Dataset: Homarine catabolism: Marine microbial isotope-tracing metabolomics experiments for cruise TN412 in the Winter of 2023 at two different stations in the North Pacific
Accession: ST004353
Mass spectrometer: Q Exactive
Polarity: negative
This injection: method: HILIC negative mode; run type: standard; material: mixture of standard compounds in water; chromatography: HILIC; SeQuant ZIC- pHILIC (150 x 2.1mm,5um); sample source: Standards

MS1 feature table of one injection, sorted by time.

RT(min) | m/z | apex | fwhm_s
10.29 | 129.055 | 4.0e4 | 31
10.29 | 180.957 | 4.0e4 | 7
10.32 | 87.008 | 4.6e4 | 51
10.33 | 92.024 | 1.2e5 | 15
10.33 | 81.045 | 9.2e4 | 15
10.33 | 171.067 | 7.2e4 | 10
10.33 | 110.035 | 6.0e4 | 7
10.33 | 135.035 | 2.3e4 | 9
10.35 | 186.994 | 6.9e4 | 10
10.35 | 112.998 | 6.8e4 | 13
10.35 | 486.158 | 5.1e4 | 25
10.35 | 86.024 | 4.7e4 | 50
10.35 | 154.947 | 3.7e4 | 11
10.38 | 212.017 | 5.5e4 | 88
10.38 | 211.278 | 4.3e4 | 17
10.39 | 785.154 | 1.6e5 | 15
10.39 | 141.000 | 1.3e5 | 16
10.39 | 105.045 | 8.4e4 | 7
10.39 | 82.040 | 8.4e4 | 13
10.39 | 228.070 | 4.2e4 | 5
10.39 | 93.008 | 3.3e4 | 12
10.41 | 129.003 | 9.2e4 | 11
10.42 | 145.051 | 1.3e5 | 6
10.42 | 120.056 | 1.1e5 | 7
10.42 | 131.035 | 9.8e4 | 7
10.42 | 118.040 | 8.9e4 | 6
10.42 | 130.040 | 8.7e4 | 5
10.42 | 157.051 | 7.7e4 | 7
10.42 | 122.035 | 6.1e4 | 9
10.42 | 82.029 | 5.4e4 | 12
10.44 | 339.905 | 3.6e4 | 21
10.45 | 578.188 | 1.5e5 | 10
10.45 | 65.013 | 1.3e5 | 15
10.45 | 79.956 | 6.3e4 | 16
10.47 | 289.070 | 1.1e5 | 12
10.47 | 283.638 | 5.2e4 | 1475
10.47 | 283.629 | 4.4e4 | 37
10.48 | 275.063 | 1.4e5 | 12
10.48 | 408.119 | 1.2e5 | 8
10.48 | 337.906 | 9.2e4 | 27
10.48 | 155.017 | 5.0e4 | 5
10.48 | 275.075 | 4.8e4 | 8
10.50 | 212.132 | 6.0e4 | 112
10.51 | 193.998 | 1.5e5 | 16
10.51 | 251.988 | 7.3e4 | 10
10.51 | 137.940 | 3.0e4 | 12
10.53 | 145.122 | 4.7e4 | 24
10.55 | 154.947 | 5.7e4 | 46
10.55 | 233.991 | 3.5e4 | 9
10.55 | 284.268 | 3.1e4 | 8
10.56 | 256.236 | 4.9e4 | 32
10.58 | 219.175 | 4.4e4 | 8
10.58 | 94.992 | 4.0e4 | 10
10.58 | 61.011 | 4.0e4 | 9
10.61 | 123.901 | 3.2e4 | 11
10.61 | 228.070 | 3.2e4 | 6
10.62 | 171.138 | 4.3e4 | 9
10.64 | 114.935 | 3.1e4 | 7
10.64 | 100.039 | 2.6e4 | 7
10.67 | 200.953 | 3.2e4 | 9
10.70 | 117.018 | 5.3e4 | 47
10.70 | 256.947 | 4.6e4 | 17
10.71 | 180.958 | 4.7e4 | 21
10.73 | 211.278 | 4.1e4 | 15
10.74 | 265.009 | 4.2e4 | 5
10.76 | 77.005 | 1.0e5 | 10
10.76 | 61.027 | 8.0e4 | 7
10.76 | 206.952 | 4.0e4 | 13
10.77 | 175.009 | 8.1e4 | 6
10.77 | 226.949 | 3.2e4 | 8
10.77 | 189.007 | 2.6e4 | 5
10.79 | 75.008 | 1.6e5 | 37
10.79 | 61.004 | 1.0e5 | 20
10.79 | 214.989 | 6.2e4 | 9
10.79 | 61.004 | 6.0e4 | 12
10.81 | 157.011 | 4.7e4 | 32
10.81 | 317.109 | 4.6e4 | 4
10.81 | 183.075 | 4.1e4 | 9
10.82 | 261.032 | 4.3e4 | 8
10.82 | 339.904 | 4.0e4 | 7
10.84 | 78.918 | 4.1e4 | 31
10.85 | 243.033 | 5.4e4 | 7
10.85 | 301.012 | 4.7e4 | 6
10.85 | 235.121 | 3.4e4 | 9
10.85 | 219.045 | 3.3e4 | 7
10.87 | 244.067 | 9.7e4 | 10
10.87 | 93.017 | 4.5e4 | 20
10.87 | 243.021 | 4.4e4 | 7
10.87 | 78.966 | 2.8e4 | 9
10.87 | 124.028 | 2.3e4 | 16
10.88 | 107.035 | 1.7e5 | 5
10.90 | 88.039 | 1.2e5 | 10
10.90 | 217.048 | 7.8e4 | 11
10.91 | 137.940 | 3.1e4 | 19
10.93 | 182.043 | 4.0e4 | 9
10.94 | 129.055 | 3.6e4 | 31
10.96 | 279.095 | 1.1e5 | 15
10.96 | 486.158 | 3.9e4 | 12
10.96 | 77.968 | 3.4e4 | 6
10.97 | 116.071 | 1.6e5 | 9
